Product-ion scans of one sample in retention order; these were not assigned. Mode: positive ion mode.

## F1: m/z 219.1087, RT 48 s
(86.0950,8.8), (99.9887,4.8), (109.0633,4.8), (132.1017,32.8), (138.1469,6.1), (143.0661,5.2), (172.0434,4.1), (172.0629,4.5), (173.0771,5.0), (173.1285,22.5), (174.1336,6.0), (182.0493,4.3), (187.0118,4.7), (194.9438,11.5), (196.0428,5.0), (196.9578,4.7), (197.0580,5.2), (201.1283,5.4), (202.0454,4.1), (202.1087,4.3), (217.1036,100.0), (219.1103,27.4)

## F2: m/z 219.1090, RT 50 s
(83.0456,11.7), (120.0800,9.5), (124.0750,8.1), (132.1031,25.6), (134.9573,9.9), (136.9326,6.2), (172.9230,6.6), (172.9492,10.6), (173.1289,7.0), (177.9383,9.2), (183.1051,8.1), (184.0897,7.0), (194.9428,12.1), (197.1169,12.1), (204.8629,8.4), (212.9453,5.9), (217.0667,10.6), (217.1030,100.0), (219.1085,82.8)

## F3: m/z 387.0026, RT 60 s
(131.9516,9.9), (186.9656,9.9), (192.9907,8.7), (194.9863,39.9), (209.9610,9.3), (213.0103,10.2), (215.9995,8.4), (220.9641,21.0), (229.0156,9.0), (238.0108,10.2), (238.9752,88.3), (239.9739,27.6), (243.0111,9.9), (254.0031,13.5), (256.9817,12.9), (260.0571,9.6), (272.0114,37.8), (276.9783,9.3), (297.0042,9.9), (297.9955,13.8), (298.0178,12.0), (302.0098,9.3), (311.9966,12.0), (316.0445,11.4), (326.2623,12.0), (385.0120,15.3), (385.2416,10.8), (387.0031,100.0)

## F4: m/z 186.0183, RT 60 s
(91.9545,5.4), (94.0283,15.6), (117.9855,6.2), (119.9369,5.7), (119.9728,9.9), (121.0408,5.9), (122.0089,7.1), (122.0257,11.0), (137.9690,5.4), (140.0355,13.6), (141.0144,9.6), (149.0391,9.9), (151.9999,4.8), (158.0453,8.5), (161.0002,7.4), (161.9440,4.8), (167.0213,7.9), (167.0435,37.4), (168.0341,22.4), (168.0505,43.9), (168.1379,9.1), (169.0981,9.4), (170.0276,8.2), (179.0116,5.7), (180.0176,7.9), (181.9533,13.6), (186.0184,100.0)

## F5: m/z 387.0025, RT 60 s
(148.9859,7.3), (166.9886,7.0), (167.9785,5.7), (180.1220,7.0), (193.9914,6.2), (194.9822,47.8), (218.9848,7.0), (220.0075,7.3), (222.9711,7.7), (231.0200,14.5), (231.1153,6.8), (236.9785,6.6), (238.9431,9.0), (238.9786,50.9), (252.9736,5.7), (253.9999,6.2), (256.9868,12.8), (272.0127,6.8), (283.9970,6.2), (288.0122,7.3), (297.0061,22.0), (299.0253,10.4), (303.9978,6.6), (316.0074,6.2), (342.0671,6.2), (343.0063,12.1), (385.0072,5.7), (387.0026,100.0)

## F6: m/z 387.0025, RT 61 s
(149.9626,26.4), (166.9886,14.4), (167.9740,11.2), (168.9805,8.0), (176.9701,9.1), (192.9641,8.5), (194.9869,41.6), (204.9455,8.5), (205.1963,8.0), (216.9784,8.5), (220.9629,30.9), (230.9941,8.3), (231.0211,11.5), (238.9757,93.1), (239.9814,8.0), (243.0026,7.7), (254.0090,8.8), (256.9891,7.7), (267.0101,8.3), (272.0164,10.7), (281.0040,9.6), (297.0032,16.3), (298.0173,14.1), (300.0022,17.3), (324.9937,13.6), (343.0164,9.9), (350.1248,8.5), (387.0059,100.0)

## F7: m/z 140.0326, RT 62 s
(93.0295,7.1), (109.0760,5.8), (112.0388,4.9), (122.0217,7.9), (126.9677,5.8), (131.9636,5.5), (133.9796,5.5), (140.0349,100.0)

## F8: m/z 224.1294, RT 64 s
(93.0714,5.6), (116.9697,4.6), (121.0316,13.7), (121.0559,5.3), (140.0255,6.2), (162.0144,8.8), (165.0536,100.0), (166.0598,18.3), (172.9496,10.9), (184.9630,5.1), (186.0142,6.7), (205.0567,5.1), (206.9766,6.7), (215.0357,6.9), (224.1259,66.9)

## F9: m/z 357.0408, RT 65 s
(161.0027,16.8), (165.1291,10.6), (179.1180,8.6), (187.0228,8.6), (189.0280,100.0), (190.0307,24.5), (197.0275,6.2), (201.1274,8.9), (204.9468,8.0), (211.0053,10.3), (212.9684,7.1), (225.0404,14.2), (226.0161,8.0), (230.0535,7.1), (232.0009,10.6), (238.9662,6.8), (271.0519,6.5), (275.0896,9.1), (283.0760,9.1), (286.0392,15.6), (287.0727,7.7), (315.9412,9.4), (333.9509,6.5), (338.0058,8.0), (339.0324,7.1), (341.1291,8.9), (355.0620,10.3), (357.0455,75.2)

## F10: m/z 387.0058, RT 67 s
(103.9897,6.9), (165.9621,17.6), (167.9766,6.9), (176.9777,6.5), (185.0741,6.1), (189.0322,6.5), (192.9942,7.9), (194.9851,31.4), (209.0767,5.9), (220.9635,8.8), (223.2258,5.9), (223.9527,6.9), (229.0079,6.9), (231.0195,8.4), (232.0297,7.3), (232.1151,6.7), (238.9731,41.8), (239.9753,9.2), (241.0156,6.3), (270.0222,7.9), (272.0117,18.2), (283.9991,6.5), (297.0083,13.8), (297.9808,20.3), (299.9977,8.6), (300.0368,6.3), (385.3485,7.1), (387.0034,100.0)

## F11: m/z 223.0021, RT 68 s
(121.0262,6.3), (123.0901,6.8), (151.0243,4.8), (159.9633,7.2), (165.0542,100.0), (169.0605,5.7), (178.1230,6.3), (179.0112,9.5), (180.9359,4.4), (197.0221,4.2), (202.8730,4.2), (204.0608,5.3), (204.0976,4.6)

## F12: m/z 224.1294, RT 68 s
(120.0791,9.0), (121.0295,18.9), (121.0870,4.1), (139.0313,5.9), (149.0224,4.6), (159.9794,5.4), (161.9742,7.9), (162.0025,5.1), (162.0908,5.9), (165.0545,91.3), (166.0575,8.4), (170.0422,9.0), (179.0109,5.4), (182.9802,4.3), (196.0847,4.9), (209.0429,5.6), (219.1626,6.6), (224.1302,100.0)

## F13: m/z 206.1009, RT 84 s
(93.0664,5.0), (115.0565,8.4), (143.0726,8.0), (144.0809,13.3), (145.0417,6.2), (145.0824,4.1), (146.0610,49.0), (147.0663,14.8), (148.9793,5.0), (149.0573,4.1), (159.0893,21.3), (188.0714,100.0), (189.0789,15.9)

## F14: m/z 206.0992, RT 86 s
(118.0639,8.6), (130.0644,5.0), (132.0816,4.5), (146.0588,30.3), (159.0919,5.4), (186.9421,4.4), (188.0709,100.0), (189.0790,9.0)

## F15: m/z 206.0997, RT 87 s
(132.0806,4.3), (143.0750,11.2), (146.0604,20.2), (159.0917,6.5), (170.0602,8.8), (188.0707,100.0), (189.0748,11.8)

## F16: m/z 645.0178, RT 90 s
(241.0988,85.0), (260.0781,47.5), (312.9478,65.0), (321.9946,57.5), (336.9454,52.5), (344.8914,55.0), (352.9553,90.0), (373.0699,72.5), (428.9967,62.5), (439.2064,60.0), (459.9890,47.5), (500.4171,47.5), (504.7509,42.5), (528.8300,52.5), (530.9564,45.0), (531.9178,47.5), (534.8387,70.0), (560.4319,60.0), (582.4438,47.5), (602.9770,45.0), (603.0339,70.0), (606.7180,70.0), (610.7055,100.0), (610.7964,87.5), (615.9944,87.5), (633.7651,40.0), (636.1486,40.0)

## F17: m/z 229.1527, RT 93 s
(84.9592,6.6), (86.0960,67.6), (93.0715,8.9), (97.9915,7.1), (105.9324,5.3), (111.0778,8.2), (116.0691,100.0), (117.0740,7.1), (119.9523,8.9), (123.0037,8.4), (128.9500,5.5), (132.0994,13.7), (142.9505,7.9), (142.9650,7.1), (168.0645,5.3), (172.1068,8.4), (181.9500,16.6), (186.0577,8.4), (186.9729,4.7), (187.0985,4.5), (192.9936,5.8), (196.1357,8.2), (204.9700,6.1), (208.0327,9.2), (220.0289,5.3), (229.1538,57.6)

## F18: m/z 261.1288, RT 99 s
(86.0974,10.1), (110.0792,10.7), (132.1033,14.3), (147.1087,7.3), (167.0356,8.2), (168.9618,9.8), (173.0721,4.9), (214.1301,5.2), (215.1420,6.1), (232.1222,6.4), (236.8703,6.1), (236.9885,7.6), (237.0324,6.7), (242.1199,7.9), (250.7820,9.8), (261.1313,100.0)

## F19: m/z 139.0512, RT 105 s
(116.9654,8.9), (126.0387,17.8), (135.0469,46.2), (139.0503,100.0)

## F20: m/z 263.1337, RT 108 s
(86.0971,7.7), (261.1303,100.0), (263.1364,40.2)

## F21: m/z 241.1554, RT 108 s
(89.0599,100.0), (90.0622,36.7), (92.0806,7.5), (107.0619,5.6), (107.0858,4.2), (133.0853,53.8), (134.0905,39.9), (135.0612,10.7), (135.0884,10.0), (151.0805,6.5), (152.0994,9.6), (177.0497,4.7), (178.1132,29.2), (180.9616,4.4), (194.1195,7.9), (196.1156,4.9), (197.0923,5.9), (224.1422,5.1), (225.1487,5.2), (228.0760,5.6), (239.1458,8.9), (241.1545,12.4)

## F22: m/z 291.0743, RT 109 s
(82.0683,10.2), (83.0516,5.7), (116.9630,5.5), (118.9207,5.7), (142.0842,5.7), (145.0159,4.4), (156.0804,11.7), (173.0723,6.8), (175.1155,5.1), (183.0797,4.7), (191.0908,4.4), (195.0514,7.4), (202.1003,4.9), (205.0162,4.9), (213.0971,4.4), (219.1027,5.7), (221.0745,15.0), (223.0248,4.0), (223.1257,5.5), (223.9808,8.5), (230.0534,5.3), (231.0836,7.4), (238.0432,6.8), (245.1256,5.3), (249.0515,9.1), (249.8252,5.5), (276.9337,5.5), (289.0869,100.0)

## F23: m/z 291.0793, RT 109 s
(81.0328,6.0), (82.9809,7.6), (89.0566,7.6), (114.0533,6.0), (134.9699,6.5), (137.0322,6.0), (182.0773,9.7), (189.0468,9.5), (202.0146,9.1), (205.0160,9.3), (206.0658,6.0), (206.0990,6.9), (209.9826,7.1), (217.0952,7.3), (218.1589,6.5), (221.0746,6.7), (222.0165,6.0), (229.1199,7.3), (231.0817,7.6), (247.1454,5.8), (249.0341,5.8), (250.9804,7.1), (251.0893,6.5), (272.0964,7.1), (278.0603,9.5), (289.0403,6.7), (289.0892,100.0), (291.0805,52.5)

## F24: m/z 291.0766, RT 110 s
(131.0005,6.4), (144.0429,5.7), (157.0672,5.9), (158.0659,8.6), (159.0746,12.1), (177.0406,13.0), (184.1146,5.7), (195.0580,17.6), (205.0224,5.7), (206.9568,5.9), (207.0511,6.4), (219.0300,5.7), (221.0796,11.6), (222.0697,7.0), (223.1057,7.0), (227.1997,7.0), (231.0829,15.4), (241.0232,6.4), (243.9995,7.5), (249.0436,8.1), (266.9227,6.6), (269.3322,8.6), (271.1031,5.9), (276.0327,6.6), (287.1480,7.3), (289.0870,100.0), (289.2036,6.6), (291.0784,58.0)

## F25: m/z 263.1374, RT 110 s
(261.1305,100.0), (263.1376,34.4)

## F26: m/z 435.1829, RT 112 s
(186.0439,6.1), (187.1075,6.3), (191.0592,4.2), (204.1391,5.7), (220.0228,5.5), (226.9901,5.7), (236.1696,5.9), (253.0381,4.7), (288.1150,5.1), (303.0630,4.9), (314.8014,3.8), (327.1946,4.0), (342.7466,8.2), (367.9723,4.7), (368.8853,4.7), (371.0834,4.4), (375.1251,7.2), (390.0059,4.7), (390.1092,4.2), (393.3115,7.8), (401.9050,5.1), (404.1770,5.1), (416.9783,8.0), (419.4688,4.4), (420.1028,4.2), (433.1136,6.8), (433.1460,4.7), (435.1863,100.0)

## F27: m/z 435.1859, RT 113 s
(81.0343,5.3), (117.1100,3.9), (123.0759,4.5), (136.1492,4.9), (141.1076,8.3), (145.0451,6.9), (190.9242,4.5), (199.0408,4.5), (210.9675,6.1), (214.1562,3.9), (257.0710,4.9), (258.1802,4.7), (259.1409,6.5), (289.9613,4.9), (290.0718,6.5), (307.9787,5.5), (308.1253,6.9), (321.1570,4.1), (345.1850,5.1), (361.1118,5.1), (361.1432,17.8), (362.1447,4.3), (363.1636,4.3), (387.1657,8.1), (391.8312,5.9), (395.0466,6.9), (400.1704,5.3), (435.1847,100.0)

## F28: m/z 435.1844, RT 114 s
(130.0872,7.4), (166.0042,7.4), (176.1033,8.3), (186.9826,8.6), (217.1134,8.0), (226.1239,8.9), (226.9574,6.2), (229.1593,5.6), (244.0334,4.7), (245.1245,5.9), (255.9281,8.9), (282.9644,9.8), (286.1384,5.9), (287.1214,8.6), (288.1101,8.9), (327.9976,5.0), (357.0987,7.1), (361.2274,10.4), (377.0598,6.5), (383.0493,7.1), (386.7857,7.1), (407.0304,8.0), (415.1038,4.7), (415.1576,6.2), (419.1555,5.0), (433.1125,8.3), (435.1841,100.0)

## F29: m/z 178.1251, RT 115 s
(117.8373,9.4), (119.0433,12.4), (128.8997,6.1), (135.0992,7.3), (150.0135,5.5), (175.0309,10.0), (176.0667,7.0), (178.1229,100.0)

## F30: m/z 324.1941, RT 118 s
(136.0739,19.4), (164.0708,74.2), (182.0804,100.0), (183.0830,7.9)

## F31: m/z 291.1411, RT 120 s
(96.0435,10.1), (111.0802,6.3), (115.0372,5.1), (116.0691,8.8), (116.9694,7.1), (132.0336,6.6), (172.0962,5.3), (176.0689,9.6), (188.1518,7.3), (189.0100,4.5), (190.9844,5.3), (199.0969,4.3), (203.0256,6.1), (224.0216,6.8), (229.0420,6.6), (230.9074,10.9), (237.0298,7.3), (241.0340,5.8), (243.1133,5.6), (245.0436,10.1), (259.0818,5.3), (267.0618,6.6), (272.0915,5.6), (273.7945,4.8), (289.1270,7.3), (291.1432,100.0)

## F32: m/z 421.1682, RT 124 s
(85.0605,6.6), (128.1472,7.2), (163.0410,5.8), (170.0618,6.4), (185.0592,9.0), (187.1123,7.4), (201.1206,6.9), (207.0627,7.4), (228.0295,6.9), (231.1139,6.6), (232.9872,7.7), (246.0196,6.4), (251.0813,9.0), (254.1807,9.0), (264.1046,8.5), (267.9862,6.9), (277.1112,6.4), (287.1577,6.1), (298.9543,6.1), (302.0981,7.4), (322.0971,8.0), (331.0685,7.4), (346.9120,6.9), (349.0921,6.4), (359.1065,6.6), (393.2183,6.9), (419.1075,9.3), (421.1668,100.0)

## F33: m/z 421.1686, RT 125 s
(121.0929,4.9), (134.0880,6.1), (160.0838,3.7), (166.0843,3.7), (180.0149,6.0), (221.1825,6.3), (227.2023,4.3), (240.0421,4.0), (243.1144,4.8), (246.1073,5.5), (250.9945,5.7), (255.1632,4.0), (258.0822,4.8), (270.0581,4.0), (283.1078,3.9), (335.1735,4.3), (347.1304,7.6), (349.1350,4.0), (366.6797,6.7), (373.2051,4.2), (375.2048,5.5), (391.1583,4.2), (400.1439,4.0), (401.1616,4.2), (404.1422,5.7), (406.1609,4.9), (410.6600,4.3), (421.1698,100.0)

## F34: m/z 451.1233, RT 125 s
(116.0692,18.3), (126.9848,12.1), (136.0745,7.6), (173.0918,9.7), (205.0975,8.6), (219.1058,8.0), (231.1742,14.9), (235.0267,10.0), (239.0322,10.7), (255.0884,9.3), (281.1309,12.1), (281.9353,11.1), (284.1113,11.4), (294.1335,8.0), (316.0856,8.6), (339.9124,8.0), (349.0570,7.6), (366.1911,9.3), (369.1474,8.3), (374.0950,8.6), (385.0226,7.3), (388.8578,8.6), (390.4593,14.9), (404.1701,7.6), (435.1927,13.5), (448.1250,9.0), (449.0738,9.7), (451.1236,100.0)

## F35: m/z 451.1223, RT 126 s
(116.0744,7.7), (129.9035,7.7), (151.0354,9.5), (166.0496,8.3), (193.0545,11.7), (196.0603,9.8), (223.0113,8.0), (230.1138,9.8), (255.0756,9.2), (267.0739,8.3), (273.1884,8.9), (288.0245,8.6), (296.9037,8.9), (327.1210,8.3), (331.1723,16.9), (355.1158,11.1), (371.1671,18.5), (378.4106,8.0), (381.0970,13.2), (392.1511,8.9), (407.8951,10.8), (427.8333,8.3), (430.0494,9.2), (432.2370,8.9), (449.1091,12.3), (449.1408,12.3), (449.2420,11.4), (451.1273,100.0)

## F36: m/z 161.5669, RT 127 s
(76.8764,5.8), (87.0455,6.0), (100.0294,5.6), (100.9913,5.1), (113.0329,6.9), (114.9710,5.8), (117.0365,7.1), (119.0008,6.2), (126.0425,13.0), (129.0686,4.9), (135.0480,7.1), (138.9870,4.9), (139.0526,100.0), (145.0131,4.7), (148.0567,73.0)

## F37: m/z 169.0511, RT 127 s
(134.9727,8.6), (135.0475,18.6), (147.0359,74.7), (148.0182,18.3), (148.0614,15.0), (151.0882,8.3), (152.0326,5.3), (160.9085,9.3), (160.9863,6.3), (163.0252,7.3), (164.0315,10.6), (169.0490,100.0)

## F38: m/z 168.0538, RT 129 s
(88.9875,2.2), (97.9900,2.3), (100.9890,1.7), (104.0301,2.1), (113.0357,2.3), (115.0066,2.0), (117.0373,2.1), (120.0269,1.5), (122.0252,2.3), (126.0443,18.5), (128.0369,2.0), (138.9631,3.0), (139.0524,20.1), (143.9727,1.9), (145.0334,3.7), (147.0393,2.1), (148.0574,10.6), (155.0460,3.6), (155.9750,1.4), (163.0320,4.1), (168.0542,100.0)

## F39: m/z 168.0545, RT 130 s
(84.9575,4.9), (100.9908,1.8), (102.9688,1.3), (116.9654,1.3), (123.1200,1.5), (126.0445,11.9), (132.9818,2.0), (133.0304,1.2), (139.0521,5.5), (140.0902,1.9), (141.0497,3.1), (145.0193,3.5), (146.1940,1.1), (146.9950,1.2), (147.0364,2.1), (148.0584,6.1), (149.9690,1.7), (150.9662,2.0), (150.9934,2.6), (153.0187,2.2), (163.0296,2.8), (168.0547,100.0)

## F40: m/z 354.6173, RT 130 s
(81.0328,6.4), (120.0387,4.4), (136.0372,4.1), (136.0616,100.0), (137.0666,13.0), (144.0681,7.3), (153.0489,5.0), (162.0932,4.1), (216.0854,10.9), (297.0815,5.1), (307.0589,4.4)

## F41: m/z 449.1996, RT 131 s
(83.0483,3.9), (117.0671,3.7), (130.0891,3.9), (133.0627,3.9), (143.0853,4.0), (155.0685,3.0), (167.0914,3.3), (169.0757,5.2), (201.1256,3.7), (213.0745,10.7), (231.0600,4.0), (241.8580,2.9), (244.1491,4.1), (247.1119,3.7), (261.1283,2.9), (277.1061,3.7), (305.1347,2.9), (312.1234,3.3), (319.1318,2.9), (339.7504,4.7), (347.1443,3.2), (374.1289,3.9), (382.0888,3.3), (400.3109,3.4), (409.2043,3.6), (420.9280,4.5), (439.0539,4.4), (449.2007,100.0)

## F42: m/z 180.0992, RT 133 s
(81.0317,6.5), (95.9721,5.9), (125.9626,5.7), (152.9489,4.9), (180.1007,100.0)

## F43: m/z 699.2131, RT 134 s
(81.0323,18.5), (127.0375,5.1), (136.0618,100.0), (144.0651,13.1), (224.0836,7.2), (225.0856,9.4), (229.0746,6.6), (232.0829,5.8), (242.0446,6.1), (322.0597,4.1), (402.0300,4.1), (448.1160,4.5), (525.1361,5.0), (556.1582,17.0), (557.1667,4.2), (560.4167,4.7), (699.2182,40.7)

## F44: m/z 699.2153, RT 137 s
(81.0333,10.5), (136.0618,100.0), (144.0644,33.8), (145.0696,7.6), (225.0873,5.2), (323.0716,5.0), (466.1233,9.6), (467.1231,4.9), (556.1545,5.1), (699.2114,45.9)

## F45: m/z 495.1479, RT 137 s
(119.0734,2.3), (132.0989,2.5), (133.9664,2.8), (142.9365,2.1), (144.9290,2.0), (170.0939,2.2), (180.0982,2.0), (185.1641,2.2), (198.0939,2.5), (237.0583,3.3), (237.1206,3.0), (287.1463,2.1), (288.1758,2.8), (289.0281,2.3), (295.1088,3.0), (313.1835,2.2), (318.2509,2.2), (320.0269,2.0), (375.2032,12.6), (376.2015,2.2), (391.1731,2.6), (420.1431,2.1), (428.1770,2.3), (432.0583,2.2), (493.1287,4.3), (493.2252,14.7), (493.3033,3.9), (495.1459,100.0)

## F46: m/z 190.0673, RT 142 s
(113.0404,4.8), (126.0459,12.4), (129.0900,2.8), (137.9622,2.5), (139.0535,10.6), (139.0958,2.4), (139.9811,2.9), (141.9956,2.2), (146.0563,2.7), (148.0539,10.6), (149.0344,3.8), (157.1040,2.0), (161.0636,42.6), (168.0611,4.5), (177.0397,2.1), (190.0683,100.0)

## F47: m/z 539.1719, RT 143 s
(142.9314,3.1), (162.0969,2.8), (205.0628,3.0), (243.1230,3.1), (245.0671,2.9), (256.9518,3.4), (264.0928,4.1), (284.1226,3.3), (299.9651,2.8), (319.1148,3.4), (330.1559,3.9), (331.2018,4.0), (350.1914,4.1), (419.2253,4.2), (420.2307,6.5), (421.2283,2.9), (432.1539,4.7), (437.2484,6.5), (454.0596,3.4), (459.2028,2.9), (459.2354,3.0), (524.2766,3.5), (525.2460,3.5), (536.1798,3.0), (537.1525,3.7), (537.2126,5.6), (537.2678,4.6), (539.1733,100.0)

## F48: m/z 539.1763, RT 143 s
(137.0773,3.7), (142.9425,4.8), (217.0650,3.1), (225.0729,2.9), (227.0450,3.6), (230.1170,4.0), (239.0902,2.9), (250.0762,2.8), (258.1174,3.4), (283.1160,3.7), (299.0747,2.8), (315.0725,3.1), (327.1330,3.8), (374.1255,4.2), (378.7576,3.9), (389.1240,3.8), (402.0820,2.8), (412.0256,3.3), (419.2234,15.2), (420.1769,2.9), (420.2322,7.9), (421.2304,3.1), (438.2370,7.7), (441.6739,3.4), (497.9836,2.9), (522.1616,2.9), (537.2005,4.0), (539.1763,100.0)

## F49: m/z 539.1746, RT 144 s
(99.9726,1.6), (140.0698,1.5), (186.0710,1.3), (210.9972,1.5), (211.0802,1.3), (239.0856,1.8), (245.0973,1.5), (253.1103,1.3), (261.1509,1.4), (284.1578,1.7), (307.1652,1.3), (310.1733,2.7), (317.0335,1.5), (340.1251,1.3), (350.1922,1.5), (375.2065,1.6), (410.3515,2.1), (419.2219,9.4), (420.2334,2.4), (421.6634,1.7), (439.2437,3.1), (452.1743,1.5), (476.5005,1.5), (503.2471,1.8), (536.2834,2.3), (537.1380,1.5), (537.2162,2.3), (539.1750,100.0)

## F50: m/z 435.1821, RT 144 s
(80.9462,4.5), (93.0682,3.4), (96.0780,3.4), (122.0830,5.9), (134.0660,3.5), (168.0654,4.1), (173.1304,3.4), (178.9717,3.8), (199.0155,3.6), (201.1224,6.6), (202.0117,3.5), (213.1596,4.2), (215.1366,3.4), (263.0966,5.3), (264.1623,3.6), (277.1159,4.7), (289.0704,3.9), (319.1221,3.5), (350.1972,4.3), (357.2416,3.9), (361.1559,5.4), (362.1409,4.5), (413.1196,4.2), (415.2473,3.5), (422.3433,3.4), (433.1779,3.4), (433.3018,5.4), (435.1828,100.0)

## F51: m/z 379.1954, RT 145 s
(79.0528,4.2), (82.0658,5.8), (86.0948,5.3), (99.9844,4.5), (118.0599,4.0), (157.0777,4.6), (164.0571,5.1), (170.1324,4.3), (192.1012,4.8), (200.1395,4.9), (235.1415,4.5), (266.1033,4.0), (275.1234,4.6), (281.1786,4.2), (286.9917,4.0), (314.2065,4.6), (319.1365,29.5), (320.1290,4.6), (321.1190,5.2), (325.0595,5.9), (329.1259,5.2), (343.1255,4.8), (345.0411,4.0), (362.7036,5.6), (377.1424,100.0), (379.1928,98.4)

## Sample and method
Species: Homo sapiens
Acquired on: maXis impact HD
Extract: 90% ethanol-water
Method: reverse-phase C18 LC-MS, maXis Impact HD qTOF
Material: stool (fecal swab)
Title: American Gut Phase 1 - Metabolomics
